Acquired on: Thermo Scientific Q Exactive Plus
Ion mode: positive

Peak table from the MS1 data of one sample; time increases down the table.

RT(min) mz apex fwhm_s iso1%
3.97 122.0965 8.5e5 8 8
4.04 359.0909 7.3e5 10 16
4.05 231.1706 3.4e6 4 11
4.07 187.1443 1.6e6 6 8
4.08 196.1181 5.2e5 6 7
4.08 117.0547 4.9e5 6 -
4.09 255.1341 2.5e6 5 12
4.09 237.1236 1.6e6 5 -
4.09 224.1495 1.2e6 7 9
4.09 179.0916 9.0e5 6 6
4.10 251.1393 8.5e5 3 13
4.11 335.0909 9.1e5 4 12
4.21 251.1505 4.7e5 4 13
4.22 299.1239 1.7e6 3 13
4.25 88.0758 1.7e6 5 -
4.29 353.2071 5.2e5 4 20
4.29 154.1046 4.8e5 3 16
4.31 86.0965 5.9e5 4 -
4.33 298.1862 2.6e6 10 13
4.33 235.1178 1.7e6 5 9
4.33 113.9638 1.1e6 60 -
4.33 251.1756 1.1e6 5 20
4.33 147.1129 6.4e5 4 7
4.34 337.1687 4.3e5 4 38
4.36 86.0965 6.0e5 7 -
4.41 474.1729 4.7e5 3 25
4.42 375.1873 4.6e5 3 20
4.47 298.0968 3.0e6 4 10
4.47 261.1445 2.0e6 4 10
4.47 261.1309 8.5e5 4 9
4.47 197.0920 4.9e5 4 -
4.47 133.0859 4.7e5 6 -
4.48 223.1078 2.7e6 4 11
4.50 88.0758 1.9e6 15 -
4.50 206.0449 6.7e5 4 -
4.50 86.0964 5.5e5 3 -
4.50 208.1557 5.2e5 6 -
4.51 443.1659 7.5e5 19 -
4.52 409.1868 3.4e6 4 27
4.52 146.0600 2.0e6 5 8
4.52 159.0918 1.6e6 5 10
4.52 118.0651 1.2e6 5 7
4.52 132.0807 1.0e6 5 -
4.52 144.0808 9.2e5 7 12
4.52 130.0650 8.8e5 6 -
4.52 206.0950 6.9e5 5 -
4.54 270.1547 4.4e6 4 10
4.54 406.2447 1.7e6 5 24
4.54 275.1101 1.2e6 4 13
4.54 459.2560 7.0e5 3 -
4.54 331.0957 5.8e5 4 -
4.55 251.1755 4.1e6 5 14
4.55 156.0769 3.6e6 5 6
4.56 88.0758 1.9e6 31 -
4.56 116.0706 1.4e6 24 5
4.58 86.0965 6.7e5 20 6
4.60 237.1234 5.3e5 4 14
4.63 254.1963 2.2e6 6 11
4.63 316.1966 1.0e6 10 13
4.63 312.1652 4.3e5 3 -
4.64 209.1385 3.5e6 7 8
4.64 162.0551 6.7e5 5 -
4.68 281.1134 5.6e5 5 13
4.69 326.0378 9.8e5 3 -
4.71 261.1447 1.4e6 4 11
4.74 262.1188 4.5e5 5 13
4.75 192.0690 4.8e5 5 -
4.76 295.1290 7.6e5 3 15
4.78 249.1235 8.0e5 4 12
4.79 344.1817 6.2e5 3 15
4.79 296.1606 5.1e5 3 -
4.81 231.1705 3.1e6 4 11
4.81 285.1446 5.5e5 4 13
4.89 190.0500 1.7e6 4 9
4.90 211.1079 6.8e5 4 11
4.92 201.1598 5.6e5 4 11
4.92 165.0548 4.4e5 4 -
4.95 342.2123 2.6e6 9 15
4.95 270.1813 1.1e6 7 12
4.95 279.1440 9.1e5 4 11
4.95 288.1918 7.2e5 8 14
4.96 376.1713 5.7e5 4 17
5.02 164.0706 8.4e5 4 -
5.04 268.1755 2.0e6 8 12
5.04 240.1442 1.8e6 4 9
5.04 305.1570 7.6e5 4 11
5.04 407.2387 6.3e5 25 19
5.04 218.1388 4.3e5 4 -
5.05 222.1714 8.6e5 3 11
5.07 341.2182 5.1e5 5 -
5.09 265.1547 1.5e6 6 14
5.12 161.1074 2.0e6 4 9
5.12 526.1962 7.9e5 4 24
5.13 297.1545 2.8e6 4 13
5.13 360.2227 1.1e6 9 17
5.14 89.0598 1.2e6 12 5
5.15 286.1398 4.4e5 5 11
5.16 295.1290 5.3e5 4 16
5.17 282.1548 9.2e5 4 -
5.17 254.1235 6.1e5 3 -
